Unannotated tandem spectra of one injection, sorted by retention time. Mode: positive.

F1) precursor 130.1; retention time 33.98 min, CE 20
86.1|999

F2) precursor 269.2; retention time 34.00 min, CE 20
224.0|521; 242.0|545; 251.0|999; 252.0|348

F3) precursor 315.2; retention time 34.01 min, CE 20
91.1|999; 149.0|271; 297.3|281; 315.2|260

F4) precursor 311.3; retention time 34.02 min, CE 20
91.1|999; 149.0|217; 311.2|387

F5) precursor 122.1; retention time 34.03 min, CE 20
122.1|999

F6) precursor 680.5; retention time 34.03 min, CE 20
607.4|173; 663.5|999; 664.5|588; 665.5|135

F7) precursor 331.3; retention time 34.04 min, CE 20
91.1|999

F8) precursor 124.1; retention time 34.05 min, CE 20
122.1|999

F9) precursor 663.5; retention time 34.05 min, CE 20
663.5|999

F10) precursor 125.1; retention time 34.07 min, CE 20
125.1|999

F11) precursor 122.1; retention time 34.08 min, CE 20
122.1|999

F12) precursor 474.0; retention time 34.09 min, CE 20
465.0|719; 474.0|999

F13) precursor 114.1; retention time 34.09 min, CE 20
70.1|885; 114.1|999

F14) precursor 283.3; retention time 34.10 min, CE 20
73.0|999; 115.0|765

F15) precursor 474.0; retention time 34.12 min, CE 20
114.1|783; 465.0|974; 474.0|999

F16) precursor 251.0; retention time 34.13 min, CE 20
197.0|619; 224.0|999; 242.0|774; 251.0|669

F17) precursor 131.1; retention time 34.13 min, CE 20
86.1|999

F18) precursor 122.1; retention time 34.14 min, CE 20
122.1|999

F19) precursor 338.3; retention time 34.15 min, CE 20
90.1|999; 338.3|817

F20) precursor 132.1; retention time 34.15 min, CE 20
86.1|999; 89.1|232

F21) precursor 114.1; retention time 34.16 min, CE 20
70.1|999; 114.1|708

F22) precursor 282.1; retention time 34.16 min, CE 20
73.0|999; 282.1|903

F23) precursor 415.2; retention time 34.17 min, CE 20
119.1|999

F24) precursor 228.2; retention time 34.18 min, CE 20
67.1|746; 95.1|999; 109.1|572

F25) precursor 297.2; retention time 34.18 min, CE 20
87.0|999

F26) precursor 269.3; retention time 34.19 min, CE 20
224.0|657; 242.0|499; 251.0|999; 252.0|263

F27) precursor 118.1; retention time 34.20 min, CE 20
72.1|999

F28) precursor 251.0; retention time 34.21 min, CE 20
197.0|725; 224.0|999; 242.0|676; 251.0|606

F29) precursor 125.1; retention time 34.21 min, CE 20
84.0|530; 125.1|999

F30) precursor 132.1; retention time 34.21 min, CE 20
86.1|999

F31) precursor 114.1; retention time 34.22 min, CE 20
70.1|827; 114.1|999

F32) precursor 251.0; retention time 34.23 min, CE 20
197.0|462; 224.0|999; 242.0|797; 251.0|300

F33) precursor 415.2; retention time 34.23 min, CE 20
119.1|999; 135.1|248

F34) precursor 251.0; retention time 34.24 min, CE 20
197.0|601; 224.0|999; 242.0|837; 251.0|327

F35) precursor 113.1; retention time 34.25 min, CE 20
70.1|999

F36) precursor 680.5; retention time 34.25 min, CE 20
607.4|189; 663.5|999; 664.5|465; 665.5|148

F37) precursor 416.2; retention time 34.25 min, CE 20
119.1|999

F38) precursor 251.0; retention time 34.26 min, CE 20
197.0|501; 224.0|999; 242.0|832; 251.0|398

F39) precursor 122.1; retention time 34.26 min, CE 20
122.1|999

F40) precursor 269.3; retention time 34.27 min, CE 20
197.0|122; 224.0|546; 242.0|552; 251.0|999; 252.0|310

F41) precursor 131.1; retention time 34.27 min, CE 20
86.1|999

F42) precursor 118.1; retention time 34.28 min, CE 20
70.1|112; 72.1|999

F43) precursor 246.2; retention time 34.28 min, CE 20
246.2|999

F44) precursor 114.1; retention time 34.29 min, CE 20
70.1|816; 114.1|999

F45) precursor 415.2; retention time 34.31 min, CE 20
119.1|999

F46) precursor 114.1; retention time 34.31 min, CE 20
70.1|686; 114.1|999

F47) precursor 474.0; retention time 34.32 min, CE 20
465.0|999; 474.0|679

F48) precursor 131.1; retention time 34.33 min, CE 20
86.1|999; 89.1|179

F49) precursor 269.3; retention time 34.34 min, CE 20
99.0|141; 197.0|175; 224.0|622; 242.0|500; 251.0|999; 252.0|362

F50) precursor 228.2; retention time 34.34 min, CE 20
83.1|680; 95.1|999; 109.1|513

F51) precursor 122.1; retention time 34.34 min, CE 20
122.1|999

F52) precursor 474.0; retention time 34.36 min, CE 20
474.0|999

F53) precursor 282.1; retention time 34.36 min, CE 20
73.0|727; 282.1|999

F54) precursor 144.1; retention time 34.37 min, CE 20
98.1|999

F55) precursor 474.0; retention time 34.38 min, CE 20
474.0|999

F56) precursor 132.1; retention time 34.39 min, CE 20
86.1|999

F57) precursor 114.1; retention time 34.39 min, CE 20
70.1|850; 114.1|999

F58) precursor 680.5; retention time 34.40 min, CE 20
607.4|166; 608.4|66; 663.5|999; 664.5|450; 665.5|90

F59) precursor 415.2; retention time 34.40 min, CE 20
119.1|999

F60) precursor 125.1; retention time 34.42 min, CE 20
125.1|999

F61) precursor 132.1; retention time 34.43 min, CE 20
86.1|999

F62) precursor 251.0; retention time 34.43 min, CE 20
197.0|375; 224.0|999; 242.0|771; 251.0|434

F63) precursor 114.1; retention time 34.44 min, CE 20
70.1|727; 114.1|999

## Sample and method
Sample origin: Homo sapiens
Acquired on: Bruker Impact II QqTOF
Clinical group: compensated NAFLD-related cirrhosis
Material: serum
Method: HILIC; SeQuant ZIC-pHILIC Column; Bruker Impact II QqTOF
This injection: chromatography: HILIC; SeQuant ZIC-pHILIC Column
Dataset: Cirrhosis-related metabolomics study
Accession: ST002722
